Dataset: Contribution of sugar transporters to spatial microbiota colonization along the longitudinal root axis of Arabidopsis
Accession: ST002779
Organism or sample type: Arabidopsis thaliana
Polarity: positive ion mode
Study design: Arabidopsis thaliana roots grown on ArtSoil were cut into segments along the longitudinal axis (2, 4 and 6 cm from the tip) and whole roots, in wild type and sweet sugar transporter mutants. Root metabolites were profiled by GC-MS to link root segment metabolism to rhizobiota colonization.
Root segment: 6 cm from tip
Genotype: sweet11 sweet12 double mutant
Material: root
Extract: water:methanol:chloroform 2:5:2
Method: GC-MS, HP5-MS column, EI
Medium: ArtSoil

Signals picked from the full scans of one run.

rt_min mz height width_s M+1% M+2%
7.81 70.0 3.1e3 3 - -
7.82 169.0 3.2e3 2 - -
7.86 89.0 2.1e3 2 - -
7.86 131.0 1.2e4 2 - -
7.86 216.0 1.6e3 1 - -
7.92 63.0 3.0e3 2 - -
7.92 285.1 1.0e4 1 21 6
7.92 72.1 9.5e3 2 - -
7.92 118.0 5.7e3 2 - -
7.92 91.0 5.3e3 2 - -
7.92 116.0 4.8e3 2 - -
7.92 88.0 2.5e3 2 - -
7.92 86.0 2.5e3 2 - -
7.92 195.0 2.4e3 2 - -
7.92 61.0 2.2e3 2 - -
7.92 109.0 2.1e3 2 - -
7.92 200.0 1.8e3 2 - -
7.92 232.0 1.6e3 1 - -
7.93 108.0 4.1e3 2 - -
7.93 143.0 4.1e3 2 - -
7.93 198.0 2.0e3 1 - -
7.93 83.0 3.3e3 2 - -
7.93 96.9 1.8e3 2 - -
7.93 215.1 9.6e3 1 16 10
7.93 132.0 5.8e3 2 - -
7.94 145.0 1.7e3 2 - -
7.96 207.0 1.3e4 2 21 16
7.96 117.0 1.2e4 2 - -
7.96 265.0 1.2e4 1 27 26
7.96 248.9 7.2e3 2 - -
7.96 133.0 4.4e3 4 - -
7.96 191.0 3.6e3 2 24 -
7.96 251.0 2.8e3 1 27 -
7.96 249.9 2.3e3 1 - -
7.96 192.9 2.0e3 2 - -
7.96 353.0 1.7e3 1 34 -
7.96 204.9 1.7e3 2 - -
7.98 156.0 8.4e3 2 15 -
7.99 246.0 2.1e3 2 - -
7.99 100.0 5.5e3 2 - -
7.99 128.0 2.0e3 2 - -
7.99 101.0 1.8e3 2 - -
8.03 169.0 1.5e4 1 - -
8.03 170.0 4.1e3 1 - -
8.04 193.0 4.6e3 2 19 -
8.04 87.0 2.2e3 2 - -
8.07 221.0 2.8e3 1 - -
8.07 191.0 2.2e3 2 22 -
8.08 169.0 1.3e4 1 12 8
8.09 217.0 2.6e3 1 23 19
8.09 227.0 6.5e3 2 20 9
8.10 255.0 9.1e3 1 21 11
8.10 133.0 5.3e3 2 - -
8.10 243.0 1.9e3 2 - -
8.10 270.1 3.6e3 2 21 -
8.15 180.0 5.0e3 1 15 -
8.15 379.0 3.7e3 1 23 -
8.15 322.0 2.2e3 1 - -
8.16 251.0 3.5e3 1 22 -
8.16 265.0 1.4e4 1 27 24
8.16 249.0 8.2e3 1 29 -
8.16 191.0 7.0e3 2 20 -
8.16 133.0 5.6e3 2 - -
8.16 117.0 4.1e3 2 - -
8.16 205.0 2.3e3 2 - -
8.16 193.0 2.3e3 2 - -
8.16 285.0 2.0e3 1 14 -
8.16 353.1 1.8e3 2 33 -
8.16 279.0 1.7e3 1 - -
8.17 132.0 3.5e3 2 - -
8.17 87.0 3.4e3 2 - -
8.17 99.0 1.0e4 2 - -
8.17 100.0 4.4e3 2 - -
8.17 186.0 3.3e3 2 - -
8.17 204.1 2.5e3 1 - -
8.17 115.0 1.8e3 2 - -
8.17 113.9 1.6e3 2 - -
8.18 71.0 1.8e3 2 - -
8.19 174.0 1.7e3 3 - -
8.21 96.0 2.2e3 2 - -
8.21 209.0 2.0e3 2 - -
8.21 85.0 1.8e3 2 - -
8.22 221.1 8.1e3 1 22 17
8.26 248.0 4.2e3 2 24 14
8.27 66.1 7.5e3 2 - -
8.28 103.0 1.0e4 2 15 -
8.28 101.0 7.0e3 2 - -
8.28 191.0 4.2e3 2 - -
8.28 88.0 3.5e3 2 - -
8.28 115.0 2.9e3 2 - -
8.28 145.0 2.7e3 1 - -
8.28 61.0 2.4e3 2 - -
8.28 86.9 1.6e3 2 - -
8.28 100.0 4.6e3 3 - -
8.28 89.0 3.4e3 2 - -
8.28 205.0 2.4e3 1 - -
8.28 95.0 2.3e3 2 - -
8.28 146.0 1.6e3 4 - -
8.29 201.1 1.7e3 1 - -
8.32 194.0 6.4e3 1 24 -
8.32 89.4 1.6e3 2 - -
8.32 228.0 2.5e3 2 - -
8.32 193.1 1.8e3 2 - -
8.33 110.0 1.5e4 2 6 -
8.33 241.0 4.6e3 1 - -
8.33 211.0 2.7e3 1 18 14
8.33 227.0 2.0e3 2 - -
8.33 336.0 8.5e3 1 23 13
8.33 242.1 2.1e3 1 - -
8.36 117.0 3.8e3 2 - -
8.36 144.0 2.0e3 1 - -
8.37 217.0 3.4e3 2 25 13
8.41 209.0 1.6e3 2 20 11
8.42 175.1 8.5e3 1 15 -
8.42 190.1 1.6e3 2 - -
8.44 113.0 1.9e3 2 - -
8.44 116.0 1.5e4 2 - -
8.44 133.0 4.5e3 3 - -
8.45 100.0 3.5e3 2 - -
8.45 144.0 3.3e3 1 - -
8.45 234.0 1.6e3 1 27 -
8.45 146.1 3.6e3 3 - -
8.45 219.0 2.1e3 2 23 -
8.45 159.0 1.8e3 2 - -
8.46 145.0 5.0e3 1 - -
8.46 157.1 2.5e3 2 - -
8.46 129.0 7.6e3 2 - -
8.46 67.0 2.4e3 2 - -
8.46 61.0 2.1e3 3 - -
8.48 228.0 7.7e3 1 - -
8.48 314.0 5.3e3 1 26 13
8.48 229.0 5.1e3 1 26 13
8.48 406.1 4.9e3 1 29 22
8.49 352.1 2.1e3 1 - -
8.49 207.9 1.8e3 2 - -
8.49 70.0 3.3e3 2 - -
8.49 98.1 3.1e3 2 - -
8.49 125.0 2.5e3 2 - -
8.50 211.0 2.8e3 2 19 13
8.50 114.9 2.4e3 2 - -
8.50 97.0 1.9e3 2 - -
8.51 171.0 3.9e3 2 21 -
8.52 103.0 4.4e3 2 - -
8.52 186.1 4.3e3 2 23 7
8.52 82.0 1.7e3 2 - -
8.53 215.1 1.7e3 1 - -
8.57 117.0 4.1e3 2 - -
8.57 133.0 1.3e4 2 - -
8.57 114.1 4.8e3 2 - -
8.57 188.0 3.2e3 1 - -
8.57 132.0 2.5e3 2 - -
8.57 146.0 2.3e3 2 - -
8.57 116.0 2.3e3 2 - -
8.57 158.0 2.0e3 1 - -
8.57 144.0 1.7e3 2 - -
8.57 262.1 8.8e3 1 30 17
8.57 172.1 4.0e3 2 - -
8.57 189.0 2.8e3 2 - -
8.57 115.0 2.2e3 2 - -
8.58 259.1 4.4e3 1 20 15
8.58 128.0 2.3e3 2 - -
8.58 180.0 3.0e3 2 - -
8.61 201.1 2.6e3 2 22 -
8.62 258.0 1.6e3 1 - -
8.64 156.0 4.5e3 1 - -
8.64 173.1 6.2e3 1 - -
8.64 128.1 4.6e3 2 - -
8.65 97.0 2.4e3 3 - -
8.65 174.0 1.9e3 2 - -
8.65 129.1 1.3e4 1 - -
8.65 96.0 2.9e3 2 - -
8.65 80.0 2.2e3 27 - -
8.65 98.0 2.2e3 2 - -
8.65 203.1 1.3e4 2 - -
8.65 104.0 1.1e4 2 - -
8.65 101.0 8.2e3 2 - -
8.65 217.1 7.7e3 1 - -
8.65 293.1 5.4e3 1 - -
8.65 84.0 3.6e3 2 - -
8.65 99.0 2.7e3 2 - -
8.65 294.1 2.0e3 1 - -
8.65 296.2 1.8e3 1 - -
8.66 197.0 1.5e4 1 16 -
8.66 87.0 1.5e4 2 - -
8.66 61.0 1.4e4 2 6 16
8.66 239.0 1.2e4 1 21 28
8.66 116.0 1.2e4 2 - -
8.66 89.0 1.1e4 2 - -
8.66 145.0 1.1e4 2 - -
8.66 71.1 1.1e4 2 - -
8.66 85.0 1.0e4 2 - -
8.66 120.0 9.6e3 2 - -
8.66 175.0 8.5e3 2 - -
8.66 70.1 7.4e3 2 - -
8.66 126.0 7.3e3 3 - -
8.66 176.0 7.1e3 1 - -
8.66 297.1 6.9e3 1 - -
8.66 113.0 5.8e3 2 - -
8.66 373.1 5.6e3 2 34 24
8.66 102.0 5.5e3 2 - -
8.66 106.0 4.2e3 2 - -
8.66 138.9 4.2e3 1 - -
8.66 159.0 3.5e3 2 - -
8.66 88.0 3.0e3 2 - -
8.66 161.9 2.3e3 2 - -
8.66 295.0 2.2e3 2 - -
8.66 92.0 1.6e3 2 - -
8.66 107.0 1.4e4 2 12 22
8.66 178.0 1.3e4 2 - -
8.66 161.0 6.6e3 2 - -
8.66 91.0 5.7e3 2 - -
8.66 387.1 4.8e3 1 38 17
8.66 224.0 4.7e3 1 - -
8.66 89.8 4.3e3 2 - -
8.66 237.0 4.0e3 1 27 -
8.66 143.0 2.8e3 2 - -
8.66 83.0 2.6e3 2 - -
8.66 251.9 2.5e3 1 - -
8.66 93.0 2.4e3 2 - -
8.66 281.0 2.1e3 3 - -
8.66 86.0 1.9e3 2 - -
8.66 215.0 1.8e3 2 20 -
8.66 359.0 1.6e3 2 - -
8.67 111.0 1.6e3 2 - -
8.67 280.0 1.6e3 1 - -
8.70 127.9 1.6e3 3 - -
8.70 238.0 3.0e3 2 - -
8.70 217.0 2.5e3 2 - -
8.70 175.0 4.4e3 1 - -
8.70 224.0 4.3e3 2 - -
8.70 254.1 4.0e3 2 - -
8.70 247.0 2.1e3 1 22 -
8.70 82.0 1.8e3 4 - -
8.71 146.1 7.3e3 2 - -
8.71 144.1 2.7e3 2 - -
8.73 129.0 5.8e3 2 - -
8.73 110.0 4.9e3 6 - -
8.73 101.0 4.5e3 2 - -
8.73 229.0 2.2e3 2 - -
8.73 173.0 1.0e4 2 14 -
8.73 116.0 3.1e3 2 - -
8.73 279.0 1.7e3 1 - -
8.74 172.0 2.1e3 3 - -
8.74 406.1 1.8e3 1 39 -
8.75 181.0 6.1e3 1 - -
8.75 155.0 5.3e3 1 - -
8.75 162.9 2.1e3 1 16 -
8.75 136.9 1.8e3 2 13 26
8.76 171.0 7.9e3 2 - -
8.78 83.0 2.0e3 2 - -
8.78 211.1 5.2e3 2 21 -
8.78 68.0 2.4e3 2 - -
8.78 265.0 2.1e3 2 26 -
8.78 236.0 1.7e3 2 25 -
8.79 183.0 1.4e4 2 - -
8.80 341.0 5.7e3 1 34 21
8.80 429.1 2.8e3 1 45 -
8.82 231.1 4.9e3 1 17 12
8.83 180.0 1.1e4 1 20 -
8.83 136.0 6.2e3 2 16 8
8.83 106.0 4.6e3 2 - -
8.85 173.0 1.6e3 2 21 18
8.86 129.0 1.7e3 3 - -
8.86 117.0 9.5e3 2 - -
8.86 132.0 2.6e3 2 - -
8.87 219.1 6.5e3 2 - -
8.87 146.0 4.0e3 2 - -
8.87 218.0 3.9e3 2 - -
8.87 220.1 1.9e3 1 - -
8.87 100.0 3.2e3 2 - -
8.89 115.0 2.3e3 3 - -
8.89 102.1 7.7e3 1 - -
8.91 142.1 1.4e4 1 17 6
8.92 341.0 4.3e3 2 30 29
8.93 429.0 2.2e3 2 43 -
8.93 156.1 2.8e3 2 - -
9.00 203.0 1.8e3 1 - -
9.00 117.0 1.1e4 2 - -
9.00 162.0 6.9e3 1 20 6
9.00 132.0 4.2e3 2 - -
9.00 185.0 2.0e3 2 - -
9.01 112.0 1.2e4 1 - -
9.01 256.0 8.1e3 1 19 6
9.01 118.0 2.9e3 2 - -
9.01 68.0 2.8e3 1 - -
9.01 145.0 2.2e3 2 - -
9.01 199.0 2.0e3 3 - -
9.01 84.0 1.6e3 3 - -
9.02 86.0 4.3e3 2 - -
9.02 100.0 3.1e3 2 - -
9.02 276.1 2.5e3 1 - -
9.03 248.1 1.1e4 2 - -
9.03 142.9 1.8e3 2 - -
9.03 133.0 8.3e3 2 - -
9.03 129.0 7.2e3 2 - -
9.03 173.0 6.8e3 1 - -
9.03 116.0 5.0e3 2 - -
9.03 249.0 4.9e3 2 - -
9.03 61.0 3.0e3 2 - -
9.03 101.0 1.6e3 3 - -
9.04 172.0 1.1e4 2 - -
9.04 218.1 3.7e3 1 - -
9.04 113.0 2.0e3 2 - -
9.04 262.0 2.0e3 1 - -
9.04 115.0 2.0e3 2 - -
9.04 156.1 2.3e3 2 - -
9.04 109.0 1.9e3 2 - -
9.05 183.0 3.2e3 2 - -
9.05 217.0 1.8e3 2 - -
9.08 98.0 1.8e3 2 - -
9.09 345.0 3.3e3 1 24 -
9.09 252.9 2.0e3 3 - -
9.09 162.9 1.7e3 2 - -
9.09 207.0 9.3e3 2 22 17
9.09 310.9 3.6e3 1 34 26
9.09 191.0 2.9e3 2 - -
9.09 266.9 2.8e3 2 - -
9.09 250.9 2.7e3 2 28 -
9.09 413.0 2.4e3 2 42 -
9.09 192.9 2.0e3 2 22 -
9.09 248.9 2.0e3 2 28 -
9.09 323.0 1.7e3 1 29 -
9.11 116.0 3.8e3 2 - -
9.11 240.0 1.9e3 2 - -
9.11 115.0 2.5e3 2 - -
9.11 281.0 2.2e3 3 - -
9.14 71.0 2.9e3 2 - -
9.14 131.1 1.1e4 2 18 -
9.14 113.0 3.0e3 2 - -
9.14 85.0 2.0e3 2 - -
9.14 254.0 3.1e3 2 - -
9.14 203.1 2.4e3 2 - -
9.14 185.0 1.7e3 3 - -
9.15 136.0 2.5e3 2 16 14
9.16 180.0 6.8e3 2 21 8
9.18 261.0 1.7e3 1 - -
9.19 196.0 2.2e3 2 - -
9.20 429.0 1.7e3 1 - -
9.21 341.0 2.9e3 2 37 -
9.22 183.0 3.1e3 2 - -
9.25 115.0 2.7e3 2 - -
9.25 281.0 2.4e3 2 32 -
9.26 129.0 2.1e3 2 - -
9.26 178.9 1.8e3 1 - -
9.27 100.0 2.9e3 2 - -
9.27 227.0 6.0e3 1 17 6
9.27 202.0 1.9e3 1 - -
9.28 133.0 6.0e3 2 - -
9.28 191.0 2.6e3 2 - -
9.28 102.0 4.5e3 2 - -
9.28 190.0 4.3e3 1 - -
9.28 103.0 7.7e3 2 16 -
9.28 205.1 6.1e3 1 21 -
9.28 307.1 3.2e3 1 33 23
9.29 117.0 6.0e3 2 - -
9.29 116.0 3.1e3 4 - -
9.29 183.0 1.7e3 2 - -
9.30 101.0 3.4e3 2 - -
9.30 341.0 8.2e3 2 32 26
9.30 429.1 3.9e3 1 42 -
9.30 222.0 2.3e3 2 - -
9.30 324.9 1.9e3 2 32 -
9.32 174.0 3.5e3 1 - -
9.33 285.1 5.6e3 2 23 10
9.33 86.0 2.5e3 2 - -
9.35 241.1 7.6e3 2 25 12
9.35 255.1 4.7e3 1 - -
9.35 99.0 3.6e3 2 - -
9.35 256.0 3.5e3 2 - -
9.35 113.0 2.2e3 2 - -
9.37 143.0 2.7e3 2 - -
9.39 341.0 3.1e3 1 - -
9.40 97.0 2.1e3 2 - -
9.42 103.0 4.2e3 2 - -
9.42 191.0 1.9e3 2 - -
9.44 193.0 2.1e3 2 20 -
9.45 281.0 1.3e4 2 27 21
9.45 267.0 1.0e4 1 - -
9.45 268.0 3.3e3 1 - -
9.45 445.1 2.7e3 2 - -
9.45 269.0 2.3e3 2 21 -
9.46 355.1 1.1e4 1 35 29
9.46 443.2 8.7e3 1 - -
9.46 444.1 4.6e3 1 - -
9.46 339.0 2.1e3 1 23 -
9.46 217.1 4.0e3 1 21 13
9.48 225.1 1.8e3 1 - -
9.51 132.1 1.5e4 1 - -
9.51 187.1 3.4e3 1 15 -
9.51 105.0 2.6e3 2 - -
9.51 159.0 2.6e3 1 19 -
9.51 119.0 2.5e3 2 - -
9.51 61.0 2.4e3 2 - -
9.51 171.1 3.5e3 2 - -
9.51 143.0 2.4e3 2 - -
9.51 101.0 2.0e3 2 - -
9.51 93.0 1.8e3 3 - -
9.51 82.1 1.3e4 1 - -
9.51 67.0 8.9e3 2 - -
9.51 81.1 8.3e3 2 - -
